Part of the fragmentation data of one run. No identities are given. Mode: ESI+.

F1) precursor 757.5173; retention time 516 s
757.514 100
355.066 7
273.228 6
225.144 6
429.291 5
755.419 5
461.219 5
198.973 5
712.583 5
371.242 5
217.141 5
511.226 4
564.370 4
384.749 4
447.310 4
451.307 4
705.015 4
621.402 4
469.303 4
754.921 4
316.843 4
430.713 4
720.066 4
491.361 4
624.419 4
677.133 4
696.526 4
389.246 4
561.371 4
576.495 4
511.300 3
553.370 3
284.115 3
575.499 3
677.469 3
613.525 3

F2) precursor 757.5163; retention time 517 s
757.516 100
195.002 12
754.551 10
475.336 9
447.296 8
137.058 8
283.112 8
233.178 7
329.171 7
377.054 6
467.371 6
299.174 6
499.211 6
564.379 6
740.401 6
755.537 6
314.135 6
476.352 5
424.337 5
754.499 5
366.211 5
561.382 5
266.094 5
664.501 5
274.981 5
523.473 5
545.365 5
282.084 5
455.749 5
344.153 5
399.386 5
658.098 5
700.436 5
619.519 4
196.015 4
431.282 4

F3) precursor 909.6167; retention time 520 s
341.108 100
198.049 91
168.063 78
323.100 55
156.041 46
284.054 42
266.041 39
248.030 28
324.103 18
206.022 16
305.089 14
126.054 14
206.937 10
387.254 10
306.088 10
364.932 10
715.511 9
247.925 9
285.079 9
305.124 8
417.150 8
169.054 8
741.460 8
347.690 8
127.049 8
259.168 8
219.902 7
564.429 7
269.122 7
184.891 7
686.068 7
729.121 7
741.421 6
892.592 6
906.612 6
314.126 6

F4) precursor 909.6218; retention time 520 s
341.107 100
323.099 78
284.052 53
168.067 44
156.040 44
198.046 37
324.100 21
150.051 18
307.098 16
305.082 15
266.036 14
342.107 12
157.044 12
180.048 12
437.196 12
341.057 11
472.092 11
224.031 10
133.098 10
258.226 10
451.724 10
593.396 9
327.085 9
530.240 9
741.521 9
493.194 8
156.086 8
367.184 8
563.390 8
126.049 8
671.491 8
298.163 8
382.730 7
189.148 7
248.032 7
868.639 7

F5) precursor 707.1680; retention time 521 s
707.166 100
355.072 12
551.513 7
579.379 7
223.062 6
579.367 6
327.081 6
358.065 6
356.072 5
357.063 5
549.485 5
564.498 4
453.217 4
109.100 4
420.247 4
705.496 4
705.421 4
375.102 4
252.091 4
705.594 4
268.997 4
291.222 4
454.218 3
342.007 3
226.069 3
283.054 3
324.153 3
299.058 3
539.497 3
360.024 3
124.989 3
288.984 3
301.044 3
302.060 3
214.942 3
281.062 3

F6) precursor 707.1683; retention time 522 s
707.166 100
357.072 33
213.075 18
356.067 15
225.071 13
431.079 12
563.492 10
358.084 10
227.032 9
136.125 9
355.056 9
373.095 8
705.497 8
453.215 8
579.352 8
111.113 7
282.098 7
301.062 7
537.480 7
327.081 7
224.075 7
299.052 7
358.059 7
361.022 7
552.525 7
376.204 6
633.400 6
551.494 6
543.003 6
371.100 6
226.040 6
312.257 6
359.987 6
225.176 6
243.078 5
479.363 5

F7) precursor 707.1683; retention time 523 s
707.174 100
453.213 38
327.079 33
705.494 32
551.498 30
357.060 27
325.229 25
579.372 25
266.999 25
619.362 22
167.037 19
211.062 18
221.224 18
563.499 18
312.228 17
313.275 16
293.113 16
664.486 16
151.148 16
273.149 15
419.405 14
552.499 14
355.071 14
697.469 14
300.065 13
550.496 13
564.507 13
535.477 12
650.482 12
549.503 11
359.023 11
703.453 11
285.020 11
354.175 11
360.028 10
341.043 10

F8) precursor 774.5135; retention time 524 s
774.512 100
334.162 16
772.510 13
714.494 10
602.343 9
662.383 9
297.147 8
284.808 8
296.113 8
713.497 7
441.330 7
261.146 7
324.260 7
307.218 6
433.309 6
278.154 6
448.288 6
378.187 6
332.142 6
606.405 6
725.828 6
255.148 6
194.984 5
285.165 5
612.345 5
336.161 5
389.214 5
712.330 5
381.336 5
232.131 5
575.482 5
664.409 5
265.118 5
409.246 5
462.123 5
523.320 5

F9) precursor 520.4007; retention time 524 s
250.141 100
520.398 32
278.139 27
296.146 22
191.102 17
408.272 10
232.131 10
190.123 9
237.108 7
210.122 6
209.116 5
251.158 5
236.126 5
217.107 5
219.097 5
255.156 4
190.898 4
151.043 4

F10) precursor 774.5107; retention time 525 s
774.512 100
714.478 21
654.474 16
772.499 10
334.164 9
306.164 8
332.145 8
715.498 8
175.127 8
663.397 7
712.476 6
526.319 5
263.237 5
421.259 5
433.308 5
389.238 5
443.351 5
712.507 5
289.147 4
157.117 4
352.167 4
415.213 4
419.160 4
772.430 4
277.098 4
279.162 4
334.133 4
518.268 4
371.234 4
408.239 4
260.166 4
332.002 4
430.218 4
279.122 4
602.353 4
316.152 4

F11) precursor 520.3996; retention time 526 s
250.141 100
520.394 51
191.103 35
278.138 27
408.271 18
251.149 18
296.148 17
149.094 17
190.121 14
209.117 11
232.132 7
279.139 7
191.131 7
181.119 6
208.133 6
280.139 6
160.068 5
409.274 4
164.126 4
188.102 4

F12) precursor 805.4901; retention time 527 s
415.177 100
527.301 70
471.240 70
528.303 33
563.233 32
163.110 25
472.241 24
416.178 16
267.119 13
675.363 11
581.241 11
619.291 11
731.438 10
149.057 9
473.232 7
529.308 6
205.120 6
788.500 5
324.183 5
417.177 5
582.231 5
727.472 5
732.418 4
363.231 4
525.337 4

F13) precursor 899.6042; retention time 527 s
219.173 100
899.597 75
220.179 15
184.035 6
168.062 6
681.424 6
249.041 5
193.095 5
142.026 4
682.443 4

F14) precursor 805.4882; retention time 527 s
415.176 100
471.235 65
527.301 59
472.237 30
619.290 26
416.182 19
731.436 17
583.348 16
267.117 15
803.548 15
563.233 13
219.171 12
163.110 11
205.122 10
748.391 10
149.056 10
564.242 9
481.252 9
339.353 9
441.284 9
802.528 9
528.298 9
635.392 8
318.170 8
591.362 8
581.247 8
434.198 8
528.486 7
569.374 7
255.148 7
365.180 7
480.856 7
301.204 7
325.140 7
342.128 7
788.476 7

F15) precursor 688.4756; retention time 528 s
688.471 100
308.148 33
628.455 30
629.452 24
686.453 15
537.489 10
516.324 8
244.128 7
517.326 7
216.137 7
262.142 6
404.203 5
371.118 5
234.153 5
576.349 5
237.220 4
117.089 4
577.349 4
241.065 4
246.148 4
263.157 4
561.373 4
587.508 4
305.162 4
549.477 4
613.399 4
334.154 4
572.387 4
234.119 4
260.120 4
190.899 4
307.141 4
518.435 4
188.140 4
405.202 4
530.349 4

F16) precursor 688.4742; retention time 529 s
688.474 100
628.456 28
629.456 18
308.147 15
576.351 14
537.482 13
686.458 10
516.323 10
305.166 8
262.138 8
551.503 6
630.447 5
632.454 4
244.133 4
573.395 4
252.095 4
577.348 4
272.130 4
290.135 4
517.329 3
223.093 3
633.462 3
472.349 3
251.093 3
519.403 3
631.463 3
626.433 3
235.125 3
221.078 3
627.447 3
150.089 3
280.150 3
514.349 3
517.290 3
408.169 3
309.151 3

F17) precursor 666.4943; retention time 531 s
308.148 100
290.142 47
216.139 43
622.028 41
280.153 38
262.144 34
234.144 31
244.132 21
174.126 20
248.127 20
218.156 18
263.145 18
175.074 16
246.148 12
245.133 12
234.105 12
298.091 10
217.115 10
235.157 10
289.124 9
368.192 9
272.146 9
364.210 9
204.138 9
261.140 9
623.028 8
281.158 8
651.164 8
294.196 8
309.142 8
344.997 8
253.161 8
235.212 8
521.447 8
291.127 7
308.108 7

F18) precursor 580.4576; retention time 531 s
264.122 100
220.097 41
262.107 38
190.122 33
192.136 30
163.110 26
218.119 25
236.127 21
150.094 13
310.312 8
263.108 8
265.122 7
254.147 7
216.101 6
253.098 6
165.106 5
281.120 5
218.084 5
121.064 5
162.892 4
190.085 4
245.049 4
369.996 4
179.099 4
181.162 4
217.086 4
219.891 4

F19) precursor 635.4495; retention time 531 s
635.447 100
633.437 64
521.307 41
523.325 31
409.189 11
522.319 10
135.074 10
524.323 10
411.172 10
521.367 9
409.143 9
503.309 8
584.818 8
267.217 7
352.244 7
478.315 7
507.307 7
263.146 7
505.323 6
145.096 6
572.454 6
477.314 6
394.188 5
503.255 5
271.092 5
589.942 5
409.104 4
411.204 4
469.206 4
554.402 4
190.117 4
580.521 4
235.094 3
616.389 3
633.317 3
633.357 3

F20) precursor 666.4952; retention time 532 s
308.147 100
262.142 26
234.147 24
309.150 23
272.130 21
280.155 21
290.157 18
189.126 18
244.141 16
218.162 15
268.259 13
496.360 13
622.026 12
610.467 11
306.130 11
235.125 10
290.138 10
137.129 9
217.145 9
290.100 9
269.100 9
117.091 8
125.060 8
190.147 8
248.130 8
246.099 8
246.142 7
175.074 7
219.148 7
119.044 7
219.111 7
176.141 7
174.120 6
264.159 6
364.206 6
452.350 6

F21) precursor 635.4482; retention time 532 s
633.430 100
635.453 96
521.307 20
522.317 14
523.328 14
409.187 12
411.211 11
292.163 9
279.056 9
459.308 9
524.304 9
375.935 7
517.818 7
295.150 7
538.524 7
524.352 6
132.058 6
281.131 6
571.332 5
315.162 5
505.320 5
410.197 5
521.382 5
523.372 5
589.471 5
534.324 4

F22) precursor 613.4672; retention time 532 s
221.042 100
241.071 57
195.064 51
197.081 37
223.053 29
149.056 25
239.059 22
240.058 21
238.068 18
256.087 17
222.044 15
170.048 14
169.045 14
179.037 14
193.045 13
352.162 12
179.073 12
296.208 12
611.499 11
194.060 10
485.394 10
192.061 9
529.949 9
137.052 9
146.909 9
168.034 8
224.062 8
611.418 8
310.301 7
151.110 7
368.205 7
342.312 7
284.812 7
329.128 7
512.405 7
151.073 6

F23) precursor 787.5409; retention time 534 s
787.541 100
727.519 29
728.520 27
184.072 21
785.526 17
364.178 17
194.998 15
705.534 15
565.305 14
201.096 12
521.402 12
401.215 12
344.187 11
593.450 11
481.303 11
353.264 11
502.244 11
321.181 10
784.111 10
311.146 10
785.168 10
341.202 10
293.079 9
497.333 9
784.235 9
461.073 9
309.259 9
282.200 9
461.143 9
520.270 9
502.308 9
177.939 8
240.121 8
519.428 8
277.172 8
501.338 8

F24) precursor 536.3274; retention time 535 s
309.107 100
365.166 55
253.042 48
282.273 33
318.789 26
310.102 22
421.227 17
299.298 14
497.266 13
307.120 13
363.795 13
254.039 12
228.090 11
366.146 10
381.280 9
152.027 9
498.283 9
534.326 9
421.184 8
452.418 8
311.101 8
367.182 8
534.367 8
292.229 7
458.147 7
502.444 7
419.238 7
289.186 7
336.803 7
262.844 7
381.799 7
251.024 7
307.085 7
409.786 7
308.804 6
366.181 6

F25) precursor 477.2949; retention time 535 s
253.042 100
309.104 42
307.108 32
254.047 24
217.202 22
365.173 21
475.274 18
310.117 16
149.019 15
119.083 15
230.110 15
307.079 14
121.014 14
323.032 13
341.364 13
474.409 12
363.169 11
475.374 10
251.035 9
141.071 8
445.234 7
362.231 7
252.032 5

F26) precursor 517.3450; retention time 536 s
363.174 100
307.103 61
251.043 31
515.364 23
419.227 15
308.112 11
251.179 9
364.173 8
309.101 8
98.064 7
362.069 7
306.980 6
498.516 6
478.302 6
173.867 6
105.067 6
231.102 6
233.138 5
175.018 5
250.144 4
253.036 4
252.052 4
326.962 4

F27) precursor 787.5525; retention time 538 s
787.546 100
292.152 19
729.526 17
184.068 16
190.903 15
518.272 15
252.018 15
207.937 15
343.934 15
311.110 15
727.521 15
210.124 14
728.528 13
195.001 13
138.910 12
675.580 12
420.245 12
785.600 12
323.984 12
229.145 11
784.601 11
551.527 11
293.100 10
479.214 10
531.321 10
287.164 10
299.232 10
615.407 10
563.465 9
705.600 9
444.228 9
728.954 9
519.361 9
573.907 9
768.660 8
750.506 8

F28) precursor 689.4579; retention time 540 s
689.461 100
537.486 65
551.494 31
538.491 22
125.106 20
575.537 19
97.082 17
362.173 17
332.203 17
190.899 16
405.075 16
235.141 15
307.100 15
257.120 14
467.386 14
421.247 14
626.436 14
249.075 13
311.219 13
232.099 13
578.325 13
521.305 13
535.416 13
577.333 12
219.062 11
260.043 11
515.366 11
126.132 11
403.198 11
550.514 11
309.141 10
469.294 10
517.326 10
552.502 10
648.173 10
261.121 9

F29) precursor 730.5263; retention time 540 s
730.517 100
194.999 54
728.501 36
727.504 28
618.405 20
624.479 19
323.107 18
95.077 16
600.378 16
589.511 15
131.085 14
514.369 14
598.362 14
592.470 13
431.226 13
469.372 13
535.303 13
563.436 13
442.265 12
592.524 12
599.282 12
617.376 11
202.040 11
337.152 11
417.763 11
357.289 11
602.390 11
400.331 11
228.139 10
669.915 10
449.233 10
493.263 9
615.380 9
521.305 9
337.115 9
363.792 9

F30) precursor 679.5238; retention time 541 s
391.258 100
421.268 34
353.206 33
523.465 28
537.492 26
279.131 25
521.391 23
465.323 19
280.132 15
596.457 14
505.328 12
255.162 12
409.264 12
677.413 11
392.261 11
595.475 11
436.994 11
469.376 11
567.408 10
679.520 10
455.261 9
245.127 9
299.255 9
159.137 9
566.291 9
323.063 9
191.180 9
125.115 9
509.219 9
677.460 9
234.130 8
291.148 8
251.134 8
365.072 8
421.170 8
329.196 7

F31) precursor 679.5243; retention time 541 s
391.257 100
279.132 31
465.330 24
679.522 17
409.270 16
353.205 15
251.135 15
392.264 14
263.134 14
523.462 13
521.392 12
153.087 11
335.216 10
677.387 10
151.145 9
537.489 9
524.471 8
567.404 8
354.204 8
550.334 8
595.471 8
173.092 8
522.401 8
393.235 8
523.378 8
177.098 8
512.229 8
371.236 7
466.339 7
207.185 7
119.084 7
339.849 7
280.146 7
567.431 7
300.976 7
621.411 6

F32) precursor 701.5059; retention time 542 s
701.511 100
589.380 11
459.313 10
281.052 9
350.208 9
195.006 8
535.243 8
192.900 7
376.184 7
563.497 7
166.079 7
435.306 7
179.106 7
675.047 7
305.175 6
579.351 6
546.454 6
238.218 6
354.199 6
282.280 5
563.362 5
315.040 5
312.161 5
279.227 5
603.533 5
262.098 5
564.517 5
591.367 5
429.202 5
386.237 4
509.448 4
303.721 4
545.443 4
225.077 4
306.213 4
510.965 4

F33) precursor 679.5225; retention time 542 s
391.259 100
409.270 45
679.520 41
299.257 20
521.403 17
595.463 16
392.260 16
484.339 15
211.063 15
279.136 15
465.333 14
466.354 14
122.044 13
438.334 13
537.487 13
123.109 12
175.142 12
191.177 12
233.121 12
236.909 12
538.497 12
160.111 11
280.173 11
256.212 10
568.237 10
237.158 10
353.210 10
392.232 10
136.073 10
138.131 10
155.172 10
363.264 9
483.347 9
430.319 9
590.437 9
634.335 9

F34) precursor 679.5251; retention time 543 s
335.195 100
465.326 52
595.474 47
523.472 46
677.419 32
621.417 28
279.138 25
336.203 24
569.422 24
511.131 22
466.347 19
509.370 19
538.491 19
391.261 18
555.834 18
422.267 16
98.989 16
345.193 16
237.113 15
184.068 15
567.411 15
399.126 14
391.209 14
511.167 14
513.236 14
635.327 14
195.096 13
191.909 13
679.529 13
352.171 13
305.119 12
410.356 12
423.249 12
511.214 12
664.596 12
251.138 12

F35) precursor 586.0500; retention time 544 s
558.014 100
586.051 39
456.992 18
290.933 18
584.517 16
476.993 15
393.971 15
559.009 15
327.287 15
413.972 13
559.053 12
351.961 12
186.961 12
350.948 12
455.992 11
131.957 10
299.800 10
456.035 10
475.992 9
237.978 9
329.948 8
478.002 8
560.007 8
583.486 8
583.275 7
583.402 7
540.997 7
543.170 6
561.859 6
561.700 5

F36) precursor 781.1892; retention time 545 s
781.188 100
355.068 35
357.069 25
358.072 20
356.072 15
720.557 9
225.044 9
224.068 9
303.209 8
431.105 8
362.170 8
149.043 8
423.294 7
311.105 7
718.484 7
719.519 7
429.355 7
281.062 6
324.158 6
220.179 6
305.147 6
374.095 6
334.947 6
719.561 6
167.058 6
537.471 6
561.407 6
417.021 6
285.042 5
323.174 5
373.101 5
690.448 5
267.011 5
148.064 5
223.057 5
247.051 5

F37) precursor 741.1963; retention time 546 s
299.062 100
281.050 66
359.027 52
341.014 52
225.044 48
415.032 47
285.008 34
355.071 34
282.055 29
149.042 28
167.053 27
429.090 26
147.063 24
239.092 22
344.984 22
360.030 20
345.981 19
326.963 18
300.069 18
207.032 18
283.049 15
416.043 15
342.016 14
301.057 14
327.993 12
357.071 12
266.996 12
503.119 12
417.032 12
265.023 11
430.090 10
504.115 10
286.008 10
549.363 10
254.226 10
342.102 10

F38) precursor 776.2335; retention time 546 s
355.069 100
371.100 41
281.050 35
341.014 34
356.067 30
299.065 29
429.092 26
359.025 25
225.034 20
357.070 16
223.058 16
342.014 15
285.005 13
300.062 13
719.501 12
305.151 12
429.058 11
372.118 10
379.214 10
437.288 10
270.186 10
297.074 9
415.051 9
301.056 9
224.077 8
379.762 8
299.984 8
345.977 8
417.026 8
282.055 7
542.186 7
348.143 7
286.967 7
688.436 7
343.030 7
251.192 7

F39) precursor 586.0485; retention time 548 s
558.023 100
586.057 44
475.993 27
413.988 24
393.973 20
332.961 18
476.081 17
546.586 17
105.987 16
560.034 16
204.972 14
351.959 12
416.142 12
371.967 12
329.974 11
271.819 11
333.249 11
558.074 11
583.427 11
559.018 10
346.305 9
258.224 9
273.990 9
299.256 9
334.989 8
504.436 8
328.180 8
282.281 7
583.257 7
352.944 6
551.507 6
495.991 5
476.998 4

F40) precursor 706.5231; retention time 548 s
706.520 100
704.963 28
306.128 26
704.465 24
162.081 23
308.151 23
327.075 23
438.280 22
191.173 22
453.221 21
265.173 20
233.170 19
550.415 19
177.083 18
491.211 18
240.825 17
242.865 17
243.202 17
149.059 17
167.992 17
208.063 16
649.427 15
164.075 14
277.038 14
425.256 14
295.114 14
220.852 14
162.066 14
232.095 14
563.491 13
549.996 13
149.131 13
352.144 13
429.192 13
483.308 13
551.511 12

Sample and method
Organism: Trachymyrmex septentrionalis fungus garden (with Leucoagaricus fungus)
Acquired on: maXis
Sample: material: fungus garden; method: UPLC C18 reversed phase, maXis Q-TOF, ESI positive; health: healthy; latitude and longitude as deposited: 34.41 N, 78.98 W; setting: North Carolina (colony collection site); extract: dichloromethane-methanol 2:1
Study: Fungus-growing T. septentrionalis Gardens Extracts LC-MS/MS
